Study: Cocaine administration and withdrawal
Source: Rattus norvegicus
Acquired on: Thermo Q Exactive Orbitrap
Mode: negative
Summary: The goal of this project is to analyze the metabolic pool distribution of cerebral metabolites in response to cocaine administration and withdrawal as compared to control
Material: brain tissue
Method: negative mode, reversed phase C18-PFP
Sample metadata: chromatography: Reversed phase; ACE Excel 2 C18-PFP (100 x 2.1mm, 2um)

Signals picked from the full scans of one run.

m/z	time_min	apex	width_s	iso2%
380.1	0.54	5.6e3	2	-
340.1	0.54	7.0e3	2	-
304.1	0.55	3.8e4	2	-
205.1	0.55	3.3e4	2	-
233.1	0.55	2.4e4	2	-
191.1	0.55	1.0e4	2	-
298.1	0.55	9.5e3	3	-
579.1	0.56	1.7e4	3	-
402.1	0.56	6.7e3	2	-
167.0	0.56	6.2e3	2	-
303.1	0.57	1.9e4	4	-
602.7	0.57	1.6e4	2	-
319.0	0.58	3.6e4	3	-
626.4	0.58	2.1e4	2	-
636.4	0.58	1.7e4	4	-
612.6	0.58	6.8e3	2	-
549.1	0.58	6.2e3	2	-
691.7	0.58	5.6e3	2	-
488.6	0.59	3.8e4	2	-
562.4	0.59	3.0e4	1	-
461.0	0.59	2.6e4	2	-
514.7	0.59	2.5e4	2	-
417.0	0.59	2.4e4	2	-
368.8	0.59	2.4e4	2	-
115.0	0.59	2.3e4	4	-
552.7	0.59	2.2e4	2	-
560.1	0.59	2.1e4	2	-
569.7	0.59	2.1e4	2	-
153.0	0.59	1.9e4	3	-
85.1	0.59	1.5e4	3	-
491.0	0.59	1.1e4	4	-
299.0	0.59	7.6e3	2	-
590.1	0.59	7.5e3	2	-
538.0	0.59	7.0e3	2	-
602.0	0.59	6.4e3	3	-
380.9	0.59	6.3e3	2	-
488.1	0.59	3.3e4	4	-
177.0	0.59	2.9e4	2	-
484.9	0.59	1.6e4	7	-
372.2	0.59	1.3e4	4	-
327.0	0.59	1.1e4	2	-
199.1	0.59	1.1e4	3	-
436.8	0.59	8.3e3	4	-
498.0	0.59	7.3e3	2	-
420.2	0.59	6.9e3	2	-
422.1	0.59	6.3e3	1	-
163.1	0.59	6.2e3	3	-
930.9	0.59	6.2e3	3	-
549.9	0.60	3.4e4	2	-
647.6	0.60	3.0e4	2	-
770.7	0.60	2.6e4	3	-
593.0	0.60	2.5e4	2	-
812.7	0.60	2.4e4	2	-
844.6	0.60	2.0e4	2	-
769.9	0.60	1.7e4	2	-
317.0	0.60	7.8e3	3	-
347.1	0.60	7.0e3	1	-
114.3	0.60	6.7e3	2	-
378.0	0.61	3.6e4	2	-
406.0	0.61	3.1e4	2	-
898.8	0.61	3.0e4	2	-
524.9	0.61	2.5e4	1	-
230.1	0.61	2.5e4	1	-
312.0	0.61	2.4e4	2	-
714.8	0.61	2.3e4	3	-
636.7	0.61	2.1e4	2	-
813.8	0.61	2.0e4	2	-
797.8	0.61	1.8e4	1	-
789.9	0.61	1.4e4	1	-
277.9	0.61	1.3e4	3	-
474.3	0.61	1.3e4	1	-
778.0	0.61	1.3e4	3	-
918.2	0.61	1.2e4	1	-
876.6	0.61	1.2e4	2	-
723.8	0.61	1.1e4	3	-
354.1	0.61	1.1e4	2	-
852.9	0.61	1.1e4	2	-
162.0	0.61	9.7e3	3	-
380.0	0.61	8.8e3	2	-
241.1	0.61	3.4e4	2	-
666.9	0.61	3.2e4	4	-
702.8	0.61	3.0e4	1	-
842.8	0.61	2.9e4	2	-
744.8	0.61	2.8e4	5	-
800.8	0.61	2.6e4	1	-
565.1	0.61	2.5e4	2	-
850.2	0.61	2.4e4	5	-
113.0	0.61	2.4e4	2	-
610.0	0.61	2.3e4	6	-
301.1	0.61	2.2e4	6	-
561.2	0.61	2.2e4	3	-
757.0	0.61	2.1e4	2	-
591.9	0.61	2.0e4	6	-
701.9	0.61	1.9e4	6	-
455.9	0.61	1.9e4	8	-
784.9	0.61	1.6e4	2	-
111.1	0.61	1.5e4	2	-
662.0	0.61	1.4e4	2	-
797.0	0.61	1.4e4	3	-
961.9	0.61	1.0e4	2	-
940.2	0.61	9.2e3	2	-
570.8	0.61	8.6e3	2	-
262.2	0.61	6.0e3	2	-
348.0	0.61	5.9e3	2	-
652.8	0.62	3.5e4	2	-
610.9	0.62	3.5e4	2	-
302.1	0.62	3.4e4	2	-
483.9	0.62	3.3e4	4	-
160.1	0.62	3.0e4	2	-
154.0	0.62	2.7e4	2	-
793.9	0.62	2.4e4	2	-
295.0	0.62	1.7e4	3	-
582.0	0.62	1.6e4	2	-
191.1	0.62	1.5e4	2	-
933.7	0.62	1.4e4	3	-
233.1	0.62	1.4e4	2	-
234.2	0.62	1.2e4	2	-
338.2	0.62	1.2e4	2	-
603.8	0.62	1.2e4	2	-
453.9	0.63	2.8e4	4	-
480.0	0.63	1.7e4	3	-
206.1	0.63	1.5e4	1	-
207.1	0.63	1.4e4	2	-
569.0	0.63	1.3e4	4	-
913.9	0.63	1.2e4	2	-
642.8	0.63	7.3e3	2	-
198.1	0.63	2.4e4	3	-
204.0	0.63	2.2e4	2	-
407.0	0.63	2.1e4	5	-
250.2	0.64	3.4e4	5	-
288.1	0.64	3.2e4	4	-
787.8	0.64	2.8e4	4	-
529.9	0.64	2.7e4	4	-
872.0	0.64	2.6e4	2	-
628.1	0.64	2.6e4	3	-
752.0	0.64	2.4e4	2	-
503.6	0.64	2.4e4	3	-
339.0	0.64	2.3e4	6	-
656.3	0.64	2.3e4	4	-
413.0	0.64	2.2e4	3	-
523.8	0.64	2.2e4	4	-
491.9	0.64	2.1e4	4	-
821.0	0.64	2.1e4	3	-
546.1	0.64	2.1e4	4	-
655.1	0.64	2.1e4	4	-
294.0	0.64	1.9e4	2	-
409.1	0.64	1.6e4	4	-
253.0	0.64	1.4e4	6	-
466.9	0.65	3.6e4	2	-
832.8	0.65	3.6e4	2	-
420.0	0.65	3.5e4	3	-
445.1	0.65	3.5e4	3	-
847.9	0.65	3.5e4	3	-
557.0	0.65	3.5e4	3	-
992.8	0.65	3.4e4	5	-
953.7	0.65	3.4e4	3	-
576.6	0.65	3.2e4	3	-
377.1	0.65	3.2e4	3	-
319.9	0.65	3.2e4	3	-
622.6	0.65	2.9e4	3	-
620.0	0.65	2.9e4	4	-
866.2	0.65	2.9e4	2	-
488.9	0.65	2.9e4	2	-
542.0	0.65	2.9e4	2	-
868.0	0.65	2.9e4	3	-
296.0	0.65	2.8e4	4	-
786.5	0.65	2.7e4	4	-
929.9	0.65	2.7e4	5	-
329.9	0.65	2.7e4	4	-
292.1	0.65	2.6e4	3	-
456.9	0.65	2.6e4	4	-
789.1	0.65	2.5e4	4	-
474.0	0.65	2.4e4	3	-
886.6	0.65	2.4e4	4	-
925.8	0.65	2.4e4	2	-
545.0	0.65	2.4e4	4	-
741.1	0.65	2.3e4	4	-
660.9	0.65	2.3e4	4	-
457.9	0.65	2.3e4	3	-
527.7	0.65	2.2e4	4	-
501.9	0.65	2.2e4	6	-
644.1	0.65	2.2e4	2	-
950.0	0.65	2.2e4	4	-
629.9	0.65	2.2e4	4	-
414.9	0.65	2.1e4	4	-
811.9	0.65	2.1e4	2	-
779.7	0.65	2.1e4	3	-
249.1	0.65	2.0e4	5	-
816.8	0.65	2.0e4	3	-
946.9	0.65	2.0e4	2	-
837.0	0.65	2.0e4	3	-
944.6	0.65	1.9e4	3	-
955.8	0.65	1.9e4	3	-
566.0	0.65	1.9e4	4	-
697.8	0.65	1.8e4	6	-
590.1	0.65	1.8e4	6	-
845.8	0.65	1.8e4	5	-
512.0	0.65	1.8e4	4	-
975.1	0.65	1.8e4	2	-
730.8	0.65	1.7e4	4	-
